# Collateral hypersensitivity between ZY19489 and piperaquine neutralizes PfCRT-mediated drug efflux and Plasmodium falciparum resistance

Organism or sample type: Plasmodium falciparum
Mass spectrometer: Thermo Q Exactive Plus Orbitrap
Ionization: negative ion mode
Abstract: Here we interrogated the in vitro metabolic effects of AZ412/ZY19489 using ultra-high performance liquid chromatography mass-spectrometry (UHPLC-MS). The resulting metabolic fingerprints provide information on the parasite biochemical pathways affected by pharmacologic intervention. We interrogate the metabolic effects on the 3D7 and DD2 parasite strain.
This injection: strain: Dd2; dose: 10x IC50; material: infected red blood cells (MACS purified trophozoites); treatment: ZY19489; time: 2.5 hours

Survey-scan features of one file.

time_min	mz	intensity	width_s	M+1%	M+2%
1.17	715.039	8.5e5	6	20	6
1.18	141.017	4.1e7	8	0	1
1.18	155.071	1.3e6	413	-	-
1.19	156.103	1.3e6	368	-	-
1.20	87.045	5.6e6	6	-	-
1.24	141.017	1.9e7	4	-	-
1.27	145.062	3.3e6	2	5	1
1.28	87.045	4.3e6	5	-	-
1.28	131.046	8.8e5	5	5	-
1.30	237.091	2.8e7	2	-	-
1.30	145.062	3.7e6	4	5	1
1.31	87.045	4.7e6	5	-	-
1.31	319.095	1.4e6	7	10	5
1.32	497.172	1.4e6	7	13	7
1.35	239.077	1.6e6	8	10	1
1.36	237.091	4.5e7	7	8	4
1.36	417.155	7.9e6	7	16	4
1.36	475.190	5.3e6	7	16	8
1.36	419.171	5.2e6	7	15	5
1.36	179.056	3.8e6	8	7	1
1.36	181.072	3.2e6	7	6	1
1.40	161.045	8.2e5	16	7	-
1.45	140.012	3.1e6	2	-	-
1.45	420.158	9.3e5	5	12	4
1.47	242.080	5.4e6	7	8	1
1.47	168.043	1.5e6	7	4	-
1.48	140.012	4.1e6	6	-	-
1.48	323.078	8.3e5	6	16	-
1.57	141.017	1.9e6	13	-	-
1.60	87.045	4.3e6	11	-	-
1.65	116.072	1.4e6	2	-	-
1.68	116.072	2.8e6	3	5	-
1.68	141.017	1.8e6	8	-	-
1.77	87.045	5.0e6	11	-	-
1.83	141.017	1.5e6	46	-	-
1.85	87.045	4.5e6	4	-	-
1.98	87.045	4.6e6	10	-	-
2.08	148.044	1.3e6	6	6	5
2.11	87.045	4.4e6	10	-	-
2.25	87.045	4.4e6	10	-	-
2.40	87.045	4.2e6	3	-	-
2.49	87.045	3.8e6	3	-	-
2.55	87.045	4.1e6	5	-	-
2.56	130.087	2.7e6	3	-	-
2.60	130.087	3.6e6	6	8	1
2.64	87.045	3.4e6	4	-	-
2.71	87.045	4.6e6	13	-	-
2.78	130.087	2.5e6	3	-	-
2.81	130.087	3.9e6	4	8	1
2.83	130.087	3.8e6	4	9	1
2.96	180.067	2.2e6	6	9	1
2.97	87.045	4.3e6	5	-	-
3.03	87.045	4.1e6	9	-	-
3.08	135.031	2.1e6	3	-	-
3.13	135.031	2.6e6	6	6	-
3.14	87.045	3.9e6	3	-	-
3.24	159.103	1.5e6	393	-	-
3.25	288.182	8.1e5	237	-	-
3.33	87.045	3.5e6	2	-	-
3.36	87.045	3.7e6	8	-	-
3.44	87.045	3.4e6	3	-	-
3.54	146.046	9.7e6	4	-	-
3.63	146.046	3.7e7	8	0	1
3.63	147.049	2.1e6	10	2	-
3.63	315.081	9.0e5	13	10	-
3.63	128.035	7.4e5	10	7	-
3.64	87.045	3.9e6	2	-	-
3.67	87.045	3.0e6	4	-	-
3.86	87.045	4.0e6	6	-	-
4.05	132.030	2.4e6	3	-	-
4.06	87.045	3.8e6	8	-	-
4.08	87.045	3.4e6	2	-	-
4.13	87.045	3.3e6	3	-	-
4.14	132.030	9.4e6	6	5	1
4.20	132.030	8.0e6	6	-	-
4.25	87.045	4.0e6	14	-	-
4.43	87.045	3.4e6	5	-	-
4.73	87.045	3.5e6	17	-	-
4.88	87.045	3.4e6	5	-	-
4.93	87.045	3.2e6	2	-	-
4.96	87.045	3.3e6	3	-	-
5.59	195.051	1.2e6	6	6	2
6.06	87.045	3.1e6	3	-	-
6.08	87.045	2.9e6	3	-	-
6.31	87.045	3.0e6	5	-	-
6.34	87.045	3.2e6	4	-	-
6.41	164.072	2.2e6	3	-	-
6.44	87.045	3.1e6	22	-	-
6.46	164.072	2.7e6	5	10	-
6.64	141.017	1.1e6	30	-	-
6.77	141.017	1.1e6	7	-	-
6.80	87.045	2.2e6	5	-	-
6.81	141.017	1.2e6	4	-	-
7.07	445.053	2.4e6	7	11	2
7.07	141.017	1.5e6	7	-	-
7.13	141.017	1.5e6	7	5	-
7.16	96.970	1.2e6	2	-	-
7.21	96.970	1.2e7	2	-	-
7.22	87.045	2.2e6	4	-	-
7.23	96.970	2.0e7	2	-	-
7.23	196.895	9.1e5	2	-	-
7.26	96.970	3.9e7	4	-	-
7.28	96.970	4.7e7	3	-	-
7.30	96.970	6.9e7	2	0	1
7.30	140.977	8.3e5	7	-	-
7.32	155.071	7.5e5	3	-	-
7.33	96.970	5.9e7	2	0	1
7.33	586.854	1.7e6	9	1	5
7.33	196.950	1.2e6	8	-	-
7.34	96.970	6.9e7	5	-	-
7.34	194.946	6.7e7	10	-	-
7.34	292.923	3.5e7	10	-	-
7.34	176.936	1.7e7	10	0	1
7.34	390.901	1.0e7	9	1	3
7.34	488.877	3.5e6	9	1	4
7.34	294.927	8.6e5	9	-	-
7.35	140.977	9.6e5	10	-	-
7.35	116.929	7.2e5	11	-	-
7.38	87.045	2.2e6	2	-	-
7.39	96.970	4.4e7	5	-	-
7.42	172.098	1.3e6	5	8	-
7.43	232.119	6.9e5	7	11	-
7.48	87.045	2.6e6	5	-	-
7.48	152.019	6.7e5	10	-	-
7.50	357.000	7.7e5	6	6	-
7.51	259.022	3.1e6	5	7	-
7.56	89.024	1.5e6	8	-	-
7.57	141.017	1.6e6	10	4	-
7.57	226.145	8.8e5	134	-	-
7.58	153.016	9.0e5	10	-	-
7.63	134.895	1.1e6	8	-	-
7.66	132.946	1.4e6	11	-	-
7.69	146.046	1.7e6	5	6	-
7.70	289.033	1.1e6	8	8	2
7.75	200.098	2.5e6	14	-	-
7.75	202.095	1.8e6	14	8	16
7.80	256.161	1.3e6	9	-	-
7.80	258.157	8.9e5	9	14	16
7.82	89.024	1.5e7	2	-	-
7.86	89.024	4.2e7	3	0	1
7.86	195.811	1.5e6	5	3	-
7.87	137.023	4.2e6	5	3	1
7.87	135.027	3.0e6	2	3	38
7.87	115.021	2.3e6	5	3	-
7.87	197.808	2.0e6	6	3	47
7.87	90.028	1.6e6	5	-	-
7.87	136.026	1.1e6	4	3	13
7.87	89.024	4.6e7	2	0	1
7.87	187.042	6.2e6	4	7	1
7.87	87.045	2.2e6	11	-	-
7.87	186.046	1.6e6	4	3	28
7.87	134.031	7.1e5	5	-	-
7.88	179.034	7.3e5	5	4	71
7.89	89.024	4.7e7	5	-	-
7.94	171.006	2.0e6	9	4	1
7.95	128.035	2.6e6	3	-	-
7.98	128.035	3.2e6	4	6	1
7.99	144.030	6.5e5	5	6	-
8.02	87.045	2.1e6	3	-	-
8.05	141.017	1.9e6	13	-	-
8.07	87.045	2.5e6	8	-	-
8.08	89.024	4.4e6	3	-	-
8.09	153.016	8.4e5	81	-	-
8.09	96.970	8.4e5	36	-	-
8.14	87.045	2.3e6	3	-	-
8.17	87.045	2.5e6	4	-	-
8.22	89.024	3.2e6	4	-	-
8.24	87.045	2.5e6	3	-	-
8.32	89.024	3.1e6	21	-	-
8.35	141.017	2.7e6	18	-	-
8.40	87.045	2.6e6	4	-	-
8.45	141.017	2.8e6	6	-	-
8.47	103.040	8.2e5	100	-	-
8.51	121.030	6.7e5	103	-	-
8.52	141.017	2.9e6	18	-	-
8.63	203.083	8.1e5	6	11	-
8.64	89.024	2.3e6	4	-	-
8.67	306.077	3.3e6	7	11	4
8.67	87.045	3.0e6	18	-	-
8.67	89.024	2.5e6	10	-	-
8.67	159.103	1.4e6	133	-	-
8.67	155.071	1.2e6	103	-	-
8.67	157.087	8.2e5	104	-	-
8.76	141.017	2.6e6	3	-	-
8.80	89.024	1.9e6	3	-	-
8.85	87.045	3.1e6	5	-	-
8.90	89.024	2.0e6	8	-	-
9.01	89.024	1.8e6	4	-	-
9.08	89.024	1.8e6	10	-	-
9.17	141.017	3.0e6	22	-	-
9.20	89.024	1.7e6	5	-	-
9.25	141.017	3.0e6	10	-	-
9.27	89.024	1.7e6	5	-	-
9.28	87.045	3.4e6	27	-	-
9.32	87.045	3.1e6	3	-	-
9.35	146.966	9.6e5	7	-	-
9.35	326.193	9.2e5	9	13	-
9.41	89.024	1.3e6	7	-	-
9.45	87.045	3.4e6	7	-	-
9.45	141.017	2.8e6	13	-	-
9.46	218.140	8.4e5	97	-	-
9.48	89.024	1.4e6	3	-	-
9.57	159.103	7.0e5	6	-	-
9.66	141.017	1.3e6	27	-	-
9.96	662.103	4.8e6	9	24	5
10.19	141.017	1.4e6	10	-	-
10.21	141.017	1.2e6	3	-	-
10.39	141.017	1.5e6	12	-	-
10.39	214.182	7.3e5	15	-	-
10.98	214.182	1.1e6	50	-	-
11.16	159.103	9.9e5	97	-	-
11.19	323.029	1.2e6	7	10	2
11.40	141.017	1.7e6	7	-	-
11.40	233.103	9.5e5	17	-	-
11.40	218.140	6.8e5	57	-	-
11.48	347.040	3.0e6	6	11	1
11.48	362.051	9.1e5	6	11	1
11.50	141.017	1.6e6	3	-	-
11.51	218.140	7.1e5	7	-	-
11.55	214.182	8.7e5	9	-	-
11.61	214.182	9.7e5	34	-	-
11.62	141.017	1.8e6	5	-	-
11.63	218.140	7.8e5	7	-	-
11.69	141.017	1.6e6	2	-	-
11.76	141.017	1.8e6	9	-	-
11.82	158.025	6.5e5	3	-	-
11.84	317.058	2.6e6	6	9	4
11.87	159.103	1.0e6	54	-	-
11.88	141.017	1.7e6	10	-	-
12.00	346.056	1.2e6	7	11	-
12.04	155.072	8.5e5	156	-	-
12.07	173.082	7.5e5	9	-	-
12.16	233.103	2.1e6	38	11	1
12.16	173.082	7.9e5	8	-	-
12.16	157.087	6.5e5	26	-	-
12.19	117.019	9.4e5	2	-	-
12.24	117.019	5.1e6	6	5	1
12.25	141.017	1.7e6	8	-	-
12.29	141.017	2.2e6	8	-	-
12.33	217.003	1.3e6	18	7	1
12.33	173.082	8.5e5	18	-	-
12.41	141.017	1.8e6	12	-	-
12.43	141.017	1.6e6	2	-	-
12.54	172.098	9.9e5	52	-	-
12.62	141.017	1.7e6	8	-	-
12.62	172.098	1.1e6	14	-	-
12.62	218.140	1.0e6	81	-	-
12.62	141.056	8.2e5	43	-	-
12.71	157.087	6.7e5	41	-	-
12.77	141.017	1.6e6	2	-	-
12.82	172.098	1.1e6	12	9	-
12.82	217.003	6.5e5	36	-	-
12.91	191.093	6.4e5	5	-	-
12.92	159.103	1.0e6	48	-	-
12.96	141.017	1.7e6	19	-	-
13.05	138.056	8.1e5	6	8	-
13.13	191.093	2.6e6	10	9	-
13.13	218.140	8.3e5	14	-	-
13.21	141.017	1.6e6	3	-	-
13.25	141.017	1.7e6	5	-	-
13.25	155.072	8.6e5	73	-	-
13.25	218.140	8.5e5	9	-	-
13.25	157.087	6.9e5	30	-	-
13.26	214.182	8.9e5	29	-	-
13.28	133.014	1.1e6	4	-	-
13.28	363.035	6.8e5	6	12	2
13.34	133.014	8.3e6	3	7	2
13.36	133.014	1.3e7	5	0	1
13.36	247.025	1.0e6	4	5	47
13.36	246.028	7.9e5	8	5	42
13.36	115.004	6.9e5	7	5	-
13.42	147.030	1.3e6	5	6	1
13.42	218.140	8.1e5	7	-	-
13.42	155.071	7.7e5	7	-	-
13.47	611.146	1.3e7	6	26	7
13.48	305.069	1.8e6	6	22	-
13.48	214.181	7.3e5	3	-	-
13.55	218.140	8.6e5	6	-	-
13.59	261.073	6.7e5	4	11	-
13.60	141.017	1.5e6	5	-	-
13.63	172.098	6.4e5	9	-	-
13.64	141.017	1.7e6	4	-	-
13.64	218.140	9.6e5	3	-	-
13.64	217.003	6.9e5	8	-	-
13.65	528.268	9.5e5	8	24	4
13.67	174.957	6.5e5	13	-	-
13.69	191.093	1.8e6	5	-	-
13.71	129.020	1.9e6	6	6	1
13.75	145.014	4.0e6	4	6	1
13.78	191.093	5.5e6	5	-	-
13.80	145.014	2.9e6	3	-	-
13.81	191.093	6.3e6	5	9	1
13.84	173.082	8.4e5	22	-	-
13.84	217.003	6.4e5	7	-	-
13.84	161.082	6.4e5	10	8	-
13.88	173.082	9.6e5	7	9	-
13.88	145.051	7.3e5	7	7	-
13.89	174.957	1.9e6	8	-	-
13.89	159.103	1.0e6	74	-	-
13.89	218.140	9.0e5	14	-	-
13.89	157.087	7.5e5	37	-	-
13.94	565.048	4.3e6	6	17	4
13.95	275.018	6.7e5	4	7	-
13.97	606.075	3.2e6	6	19	5
14.02	174.957	3.2e7	2	-	-
14.02	156.946	3.8e6	2	-	-
14.03	143.071	9.5e5	22	-	-
14.03	200.953	9.2e5	2	-	-
14.07	174.957	1.0e8	3	1	1
14.07	200.953	1.5e6	7	-	-
14.07	514.953	1.0e6	8	8	4
14.07	138.971	9.1e5	5	-	-
14.08	210.982	1.6e6	3	4	52
14.08	143.071	1.3e6	15	7	-
14.09	350.921	4.6e7	8	3	2
14.09	184.986	1.6e7	3	4	2
14.09	156.946	1.3e7	8	1	1
14.09	360.950	6.4e6	6	5	3
14.09	338.989	1.6e6	10	7	-
14.10	526.885	2.1e7	7	4	3
14.10	702.849	5.4e6	6	6	4
14.10	370.979	2.4e6	4	7	3
14.10	358.907	1.7e6	6	-	-
14.10	536.914	1.1e6	6	6	3
14.10	191.092	9.1e5	3	-	-
14.10	878.814	8.9e5	6	7	5
14.11	374.879	2.1e6	7	3	3
14.11	550.843	9.7e5	6	5	4
14.13	191.020	8.2e5	3	-	-
14.14	274.981	8.7e5	5	5	-
14.18	214.181	1.1e6	5	-	-
14.19	191.020	1.2e6	4	-	-
14.19	191.093	9.3e5	15	-	-
14.22	214.181	1.3e6	2	-	-
14.22	246.062	6.4e5	5	10	-
14.25	201.077	1.8e6	3	-	-
14.25	191.020	1.5e6	4	7	3
14.25	402.995	7.9e5	6	11	-
14.26	272.924	7.7e5	2	-	-
14.28	194.927	1.9e6	2	-	-
14.28	201.077	1.6e6	4	10	-
14.28	173.082	1.1e6	11	-	-
14.29	272.924	4.9e6	2	-	-
14.29	191.020	1.5e6	8	-	-
14.29	214.181	1.4e6	7	-	-
14.29	157.087	1.2e6	47	-	-
14.30	155.072	3.1e6	9	-	-
14.30	218.140	8.4e5	36	-	-
14.31	156.946	4.5e6	14	-	-
14.33	272.924	6.8e6	5	1	5
14.33	155.072	5.0e6	2	-	-
14.33	448.889	1.6e6	7	3	4
14.34	194.928	8.4e6	7	0	9
14.34	173.082	1.4e6	6	-	-
14.34	115.040	1.3e6	9	5	-
14.36	246.062	1.0e6	2	-	-
14.37	155.072	8.6e6	2	0	-
14.38	174.957	2.7e7	4	-	-
14.39	246.062	1.7e6	4	10	-
14.41	191.093	1.0e6	5	-	-
14.41	264.943	1.0e6	2	-	-
14.42	166.975	8.6e5	2	-	-
14.43	111.082	2.8e6	11	8	-
14.43	298.070	1.4e6	6	9	-
14.44	155.072	1.3e7	8	9	1
14.44	264.943	1.5e6	4	3	5
14.44	131.071	7.7e5	7	7	-
14.47	166.975	2.7e6	4	4	1
14.47	165.019	1.5e6	2	11	-
14.47	342.940	7.6e5	5	5	-
14.50	173.082	2.2e6	4	9	-
14.50	165.019	2.1e6	4	8	-
14.51	175.097	1.7e6	2	-	-
14.52	171.067	7.0e5	8	9	-
14.54	175.097	4.0e6	2	-	-
14.54	173.082	2.2e6	5	8	-
14.54	276.989	1.2e6	2	-	-
14.57	276.989	1.6e6	4	5	2
14.57	601.987	8.2e5	6	12	4
14.58	426.023	4.6e6	6	11	2
14.58	145.087	2.1e6	3	-	-
14.59	175.097	5.6e6	3	8	1
14.64	143.035	2.1e6	2	-	-
14.65	145.087	5.8e6	7	8	1
14.69	173.082	1.0e6	4	-	-
14.72	143.035	2.0e7	5	7	1
14.73	173.082	1.2e6	15	-	-
14.82	268.119	1.9e6	6	14	-
14.82	211.098	7.2e5	7	13	-
14.84	422.088	7.5e5	6	13	4
14.86	155.072	4.2e6	5	-	-
14.87	232.156	7.9e5	17	11	-
14.91	198.077	1.2e6	6	10	-
14.94	141.017	1.3e6	67	5	-
14.94	218.140	8.0e5	49	-	-
14.95	357.156	3.4e6	6	19	2
14.95	297.135	2.0e6	5	16	-
15.07	143.035	1.4e6	13	-	-
15.08	156.946	9.0e5	10	-	-
15.10	159.103	4.0e6	3	-	-
